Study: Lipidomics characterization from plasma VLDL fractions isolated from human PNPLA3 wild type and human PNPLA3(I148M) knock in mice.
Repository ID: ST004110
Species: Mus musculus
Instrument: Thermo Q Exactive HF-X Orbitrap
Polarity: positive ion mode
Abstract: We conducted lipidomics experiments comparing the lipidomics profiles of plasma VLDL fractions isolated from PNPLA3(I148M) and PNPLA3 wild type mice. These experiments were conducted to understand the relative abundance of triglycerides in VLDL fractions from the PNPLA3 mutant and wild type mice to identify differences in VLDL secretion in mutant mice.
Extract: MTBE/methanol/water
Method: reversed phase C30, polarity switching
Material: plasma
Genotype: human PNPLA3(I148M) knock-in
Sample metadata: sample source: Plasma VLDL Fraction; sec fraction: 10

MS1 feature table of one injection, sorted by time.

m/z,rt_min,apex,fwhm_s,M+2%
318.3002,13.90,1.1e5,8,-
224.9237,13.91,1.1e5,30,-
285.2981,13.91,9.7e4,15,-
408.3323,13.93,1.5e5,167,-
291.2537,13.93,1.1e5,27,-
330.0313,13.94,1.6e5,145,-
747.5244,13.94,1.3e5,4,-
223.0700,13.96,1.1e5,8,-
204.1240,13.96,9.5e4,19,-
834.6041,13.97,2.6e5,12,-
392.2879,13.97,1.1e5,29,-
297.2034,13.98,1.5e5,275,-
241.0697,13.98,1.3e5,69,-
255.1450,14.00,1.4e5,71,-
691.5990,14.00,1.3e5,8,-
209.1649,14.00,1.1e5,66,-
734.5703,14.01,2.0e5,12,-
268.1021,14.01,9.9e4,6,-
227.2118,14.01,9.6e4,4,-
288.9219,14.03,2.7e5,56,-
604.5515,14.04,1.6e5,21,-
518.5145,14.04,1.3e5,28,-
218.1081,14.04,1.0e5,8,-
344.0471,14.06,1.6e5,76,-
577.5130,14.06,1.1e5,33,-
340.3323,14.06,1.1e5,27,-
319.2242,14.06,1.0e5,7,-
309.1673,14.06,1.0e5,8,-
201.1235,14.06,1.0e5,12,-
223.0700,14.07,1.5e5,23,-
605.5986,14.07,1.2e5,51,-
271.1765,14.07,1.1e5,36,-
275.1465,14.07,9.5e4,10,-
659.6044,14.09,1.6e5,153,-
244.1405,14.09,1.5e5,75,-
629.5037,14.09,1.2e5,21,-
293.1967,14.09,9.7e4,9,-
306.0313,14.10,1.5e5,201,-
226.0992,14.10,1.4e5,73,-
747.5241,14.10,1.4e5,10,-
475.4626,14.10,1.2e5,68,-
208.1333,14.10,1.1e5,31,-
251.2230,14.10,1.1e5,29,-
242.1610,14.10,1.1e5,7,-
211.1441,14.10,1.0e5,7,-
248.0453,14.12,1.2e5,17,-
339.1775,14.15,1.8e5,153,-
231.1350,14.15,1.4e5,23,-
761.5888,14.16,3.8e5,13,-
207.0854,14.16,1.6e5,69,-
645.4986,14.18,1.3e5,16,-
364.3054,14.19,1.1e5,47,-
413.3239,14.19,1.0e5,12,-
279.1574,14.21,1.4e5,14,-
637.6250,14.21,1.2e5,28,-
576.5566,14.21,1.1e5,24,-
335.2191,14.21,1.0e5,36,-
266.2227,14.21,9.9e4,6,-
726.4624,14.21,9.8e4,9,-
225.1605,14.21,9.5e4,12,-
309.2034,14.22,1.4e5,135,-
258.1562,14.22,1.2e5,15,-
477.4783,14.24,3.2e5,259,-
601.4720,14.24,1.5e5,64,-
331.2092,14.24,1.1e5,21,-
679.6351,14.24,1.1e5,14,-
407.3351,14.24,1.0e5,6,-
294.2277,14.25,1.2e5,68,-
748.5215,14.25,1.1e5,5,-
240.1706,14.25,1.0e5,36,-
275.2776,14.25,1.0e5,6,-
261.1962,14.27,1.0e5,26,-
790.5895,14.28,1.6e5,192,-
321.2039,14.28,1.0e5,11,-
331.0315,14.28,9.9e4,32,-
537.3954,14.30,2.1e5,9,-
532.4401,14.31,1.2e5,10,-
240.1531,14.31,1.2e5,55,-
218.1081,14.33,1.2e5,20,-
295.2128,14.33,1.1e5,63,-
496.3853,14.36,1.3e5,10,-
747.5239,14.36,9.8e4,7,-
551.2407,14.37,9.9e4,12,-
224.1501,14.39,1.6e5,285,-
378.3209,14.39,1.2e5,10,-
265.1774,14.39,1.0e5,25,-
559.5183,14.40,2.4e5,11,-
228.1456,14.40,1.3e5,67,-
228.1169,14.42,1.2e5,5,-
340.3323,14.42,1.1e5,15,-
249.1462,14.42,1.1e5,15,-
321.2642,14.42,1.1e5,35,-
577.5127,14.42,1.1e5,8,-
537.5362,14.43,3.3e5,15,-
1148.3282,14.43,1.2e5,4,-
248.1868,14.46,1.1e5,39,-
243.0193,14.46,1.0e5,11,-
226.0121,14.46,9.6e4,13,-
381.3405,14.47,1.3e5,91,-
246.2221,14.47,1.3e5,7,-
305.1572,14.47,1.1e5,6,-
668.6187,14.47,1.1e5,10,-
245.1361,14.47,1.0e5,17,-
335.2553,14.47,1.0e5,11,-
998.8874,14.49,2.7e5,10,-
245.9632,14.49,2.6e5,9,-
245.9713,14.49,1.8e5,8,-
224.9241,14.49,1.6e5,13,-
291.2538,14.49,1.3e5,26,-
307.0315,14.49,1.2e5,9,-
251.4589,14.49,1.1e5,7,-
1158.0132,14.50,3.3e5,6,-
1067.9455,14.50,3.1e5,8,-
1041.9300,14.50,2.9e5,8,-
1096.9715,14.50,1.9e5,6,-
246.2141,14.50,1.8e5,6,-
1008.9521,14.50,1.7e5,7,-
1098.9767,14.50,1.5e5,6,-
667.6631,14.50,1.5e5,21,-
429.3189,14.50,1.4e5,36,-
503.4935,14.50,1.3e5,27,-
747.5234,14.50,1.2e5,6,-
217.1200,14.50,1.1e5,9,-
272.1856,14.50,1.1e5,8,-
216.1594,14.50,9.6e4,7,-
1051.9711,14.52,2.0e5,7,-
961.8917,14.52,1.6e5,7,-
747.5658,14.52,1.3e5,22,-
292.0142,14.52,1.0e5,10,-
1007.9438,14.53,1.5e5,7,-
476.3068,14.53,1.4e5,21,-
338.2174,14.53,1.3e5,114,-
665.4607,14.53,1.2e5,5,-
295.2241,14.53,1.2e5,15,-
372.2803,14.55,1.3e5,17,-
340.3323,14.55,1.2e5,4,-
248.0454,14.55,1.1e5,19,-
339.0516,14.55,1.1e5,6,-
246.1206,14.56,1.0e5,26,-
414.2700,14.56,1.0e5,6,-
203.1504,14.58,1.4e5,21,-
295.2128,14.58,1.1e5,25,-
311.2557,14.58,1.0e5,10,-
679.6352,14.59,1.2e5,11,-
264.1810,14.61,1.1e5,9,-
321.2642,14.61,1.0e5,11,-
227.2119,14.62,9.6e4,5,-
487.3610,14.65,9.8e4,13,-
235.1915,14.65,9.7e4,12,-
595.5236,14.66,1.4e5,96,-
256.1908,14.66,1.2e5,21,-
228.1169,14.66,1.1e5,14,-
266.1477,14.66,1.1e5,11,-
216.1595,14.66,9.7e4,5,-
293.1968,14.66,9.5e4,10,-
730.6842,14.68,1.4e5,18,-
560.5252,14.69,2.4e5,11,-
413.3237,14.69,1.3e5,11,-
565.4810,14.69,1.1e5,9,-
364.3056,14.69,1.1e5,18,-
302.3054,14.72,1.0e5,34,-
625.5777,14.75,1.6e5,11,-
668.6182,14.75,1.0e5,11,-
647.5590,14.77,3.1e5,13,-
309.1676,14.77,1.1e5,13,-
476.3071,14.77,9.9e4,11,-
339.0516,14.78,1.2e5,38,-
340.3323,14.78,1.1e5,23,-
201.1235,14.78,1.0e5,12,-
629.5037,14.78,1.0e5,5,-
223.0701,14.78,1.0e5,16,-
356.9094,14.81,1.5e5,110,-
341.2299,14.81,9.7e4,6,-
414.2700,14.83,1.2e5,20,-
241.0697,14.86,1.3e5,29,-
270.1559,14.86,1.1e5,13,-
277.2021,14.87,1.3e5,29,-
291.2539,14.87,1.2e5,22,-
228.1457,14.87,1.1e5,19,-
227.2118,14.87,9.5e4,25,-
271.1765,14.89,1.1e5,18,-
345.0474,14.89,9.9e4,26,-
233.1537,14.90,1.3e5,39,-
268.1021,14.90,1.1e5,34,-
577.5134,14.90,1.1e5,13,-
204.1240,14.90,1.0e5,7,-
466.3749,14.90,1.0e5,9,-
264.1811,14.90,9.6e4,13,-
744.5548,14.91,1.9e5,11,-
536.5052,14.91,1.0e5,38,-
629.5039,14.91,9.9e4,19,-
344.0471,14.93,1.3e5,94,-
305.0292,14.93,1.3e5,78,-
221.1012,14.93,1.0e5,4,-
248.1869,14.93,1.0e5,17,-
243.0194,14.94,1.1e5,19,-
226.0121,14.94,1.0e5,18,-
241.0957,14.94,9.8e4,9,-
293.2699,14.96,1.3e5,155,-
279.1576,14.96,1.1e5,48,-
